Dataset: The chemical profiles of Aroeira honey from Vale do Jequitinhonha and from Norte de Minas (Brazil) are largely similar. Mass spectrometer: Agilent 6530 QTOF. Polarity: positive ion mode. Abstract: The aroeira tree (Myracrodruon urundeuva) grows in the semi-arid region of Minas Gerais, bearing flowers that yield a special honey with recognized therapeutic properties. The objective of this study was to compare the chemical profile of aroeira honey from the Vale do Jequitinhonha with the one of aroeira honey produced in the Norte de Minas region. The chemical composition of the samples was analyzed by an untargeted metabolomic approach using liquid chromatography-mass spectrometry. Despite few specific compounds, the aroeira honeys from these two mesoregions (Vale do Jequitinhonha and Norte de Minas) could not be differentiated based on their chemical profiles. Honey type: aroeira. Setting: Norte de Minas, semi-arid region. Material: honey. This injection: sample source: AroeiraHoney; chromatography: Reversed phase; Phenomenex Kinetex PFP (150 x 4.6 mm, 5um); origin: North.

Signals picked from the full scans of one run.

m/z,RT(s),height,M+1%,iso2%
227.011,686,2.0e3,-,-
107.047,686,1.9e3,-,-
309.121,686,1.8e3,-,-
240.991,686,1.5e3,-,-
414.139,686,1.2e3,-,-
277.097,686,1.2e3,-,-
785.416,686,1.2e3,-,-
377.176,686,1.1e3,-,-
277.063,686,1.0e3,-,-
367.140,686,2.9e3,25,-
404.198,686,2.7e3,-,-
205.080,686,2.0e3,-,-
127.071,686,1.2e3,-,-
503.181,686,1.1e3,-,-
193.046,686,9.9e2,-,-
493.223,687,4.0e3,28,-
123.097,687,3.9e3,-,-
100.953,687,1.7e3,-,-
151.110,687,1.6e3,-,-
303.140,687,1.5e3,-,-
111.042,687,1.4e3,-,-
109.071,687,1.3e3,-,-
336.100,687,1.1e3,-,-
217.105,687,1.3e3,-,-
339.224,687,1.1e3,-,-
214.031,688,1.6e3,-,-
441.797,688,1.5e3,-,-
150.125,688,1.5e3,-,-
279.153,688,1.4e3,-,-
149.058,688,2.0e3,-,-
174.089,688,1.7e3,-,-
161.059,688,1.5e3,-,-
211.126,688,1.2e3,-,-
144.042,689,2.9e3,-,-
155.103,689,1.4e3,-,-
263.086,689,1.2e3,-,-
138.099,689,1.1e3,-,-
230.009,689,2.0e3,-,-
120.076,689,1.3e3,-,-
332.131,689,1.0e3,-,-
270.085,690,2.6e3,-,-
350.099,690,1.3e3,-,-
374.149,690,1.3e3,-,-
126.964,690,1.0e3,-,-
105.069,691,1.2e3,-,-
179.066,691,1.0e3,-,-
283.142,691,3.6e3,-,-
118.915,691,2.4e3,-,-
163.072,691,2.3e3,-,-
179.139,691,1.2e3,-,-
109.075,692,1.7e3,-,-
348.084,692,1.4e3,-,-
273.091,692,1.0e3,-,-
410.172,692,1.8e3,-,-
172.036,692,1.5e3,-,-
441.799,692,1.4e3,-,-
411.172,692,1.1e3,-,-
165.086,692,1.1e3,-,-
162.109,692,1.0e3,-,-
384.200,693,3.8e3,48,-
331.103,693,3.3e3,-,-
367.061,693,2.8e3,-,-
225.144,693,1.8e3,-,-
745.417,693,1.3e3,-,-
293.122,693,1.2e3,-,-
149.092,693,1.2e3,-,-
393.189,693,1.1e3,-,-
139.109,693,1.1e3,-,-
315.144,693,3.9e3,-,-
267.115,693,3.4e3,-,-
171.146,693,3.0e3,-,-
235.091,693,2.9e3,-,-
296.127,693,2.7e3,-,-
377.145,693,2.6e3,-,-
308.087,693,1.7e3,-,-
392.185,693,1.7e3,-,-
441.294,693,1.4e3,-,-
381.191,693,1.3e3,-,-
136.073,693,1.3e3,-,-
395.197,693,1.2e3,-,-
144.097,693,1.1e3,-,-
297.128,693,1.1e3,-,-
515.152,693,1.1e3,-,-
336.116,694,1.6e3,-,-
263.152,694,1.5e3,-,-
351.139,694,1.5e3,-,-
443.156,694,1.3e3,-,-
439.157,694,1.2e3,-,-
247.128,694,1.1e3,-,-
185.114,694,3.2e3,-,-
171.098,694,2.6e3,-,-
389.112,694,2.0e3,-,-
610.260,694,1.6e3,-,-
339.228,694,1.6e3,-,-
245.096,694,1.5e3,-,-
282.109,694,1.4e3,-,-
505.208,694,1.3e3,-,-
253.105,694,1.3e3,-,-
393.182,694,1.2e3,-,-
259.118,694,1.2e3,-,-
361.108,694,1.2e3,-,-
311.009,694,1.1e3,-,-
469.084,694,1.1e3,-,-
436.181,694,1.0e3,-,-
193.068,695,4.5e3,-,-
255.055,695,4.5e3,-,-
431.134,695,4.3e3,31,-
212.088,695,3.5e3,-,-
153.019,695,2.7e3,-,-
609.261,695,2.4e3,-,-
453.110,695,2.1e3,-,-
240.135,695,1.8e3,-,-
287.143,695,1.4e3,-,-
641.216,695,1.3e3,-,-
647.232,695,1.3e3,-,-
306.997,695,1.3e3,-,-
361.141,695,1.2e3,-,-
481.108,695,1.2e3,-,-
409.169,695,1.1e3,-,-
291.046,695,1.0e3,-,-
409.087,695,1.0e3,-,-
252.106,695,2.2e3,-,-
157.119,695,2.2e3,-,-
459.124,695,2.1e3,-,-
213.078,695,1.8e3,-,-
231.048,695,1.2e3,-,-
194.071,695,1.1e3,-,-
243.113,695,1.1e3,-,-
513.139,695,1.1e3,-,-
337.122,695,1.0e3,-,-
241.033,695,9.8e2,-,-
249.039,696,3.5e3,-,-
414.268,696,2.9e3,-,-
426.213,696,2.5e3,36,-
153.088,696,2.5e3,-,-
135.078,696,2.2e3,-,-
407.123,696,2.2e3,-,-
325.033,696,2.2e3,-,-
361.113,696,1.9e3,-,-
478.167,696,1.6e3,-,-
111.087,696,1.4e3,-,-
284.053,696,1.4e3,-,-
402.186,696,1.3e3,-,-
368.064,696,1.3e3,-,-
311.135,696,1.1e3,-,-
460.152,696,1.1e3,-,-
367.134,696,1.1e3,-,-
257.132,696,3.2e3,-,-
241.120,696,2.7e3,-,-
325.107,696,1.5e3,-,-
251.122,696,1.4e3,-,-
489.227,696,1.3e3,-,-
122.125,696,1.1e3,-,-
321.120,696,1.0e3,-,-
446.794,696,1.0e3,-,-
641.334,697,2.3e3,-,-
159.080,697,1.7e3,-,-
281.096,697,1.7e3,-,-
308.084,697,1.5e3,-,-
270.112,697,1.2e3,-,-
277.100,697,1.2e3,-,-
317.150,697,1.0e3,-,-
236.160,697,9.8e2,-,-
277.094,697,1.7e3,-,-
109.068,697,1.4e3,-,-
110.069,697,1.1e3,-,-
253.103,697,1.0e3,-,-
229.139,698,2.3e3,-,-
259.120,698,1.5e3,-,-
271.112,698,1.2e3,-,-
309.128,698,1.1e3,-,-
381.084,698,1.1e3,-,-
143.058,698,1.1e3,-,-
382.144,698,1.0e3,-,-
111.083,698,1.1e3,-,-
149.056,699,2.7e3,-,-
352.096,699,1.2e3,-,-
269.098,699,1.7e3,-,-
346.178,699,1.4e3,-,-
190.084,699,1.1e3,-,-
337.117,700,2.3e3,-,-
261.131,700,1.1e3,-,-
227.121,700,3.8e3,-,-
223.128,700,3.7e3,-,-
537.251,700,3.3e3,32,-
261.100,700,3.2e3,-,-
412.170,700,1.9e3,-,-
181.051,700,1.7e3,-,-
217.077,700,1.6e3,-,-
212.068,700,1.4e3,-,-
365.107,700,1.3e3,-,-
213.075,700,1.2e3,-,-
119.082,700,1.1e3,-,-
158.057,700,1.0e3,-,-
136.074,700,9.9e2,-,-
191.101,701,2.3e3,-,-
265.020,701,1.4e3,-,-
262.104,701,1.2e3,-,-
224.136,701,1.4e3,-,-
532.296,701,1.1e3,-,-
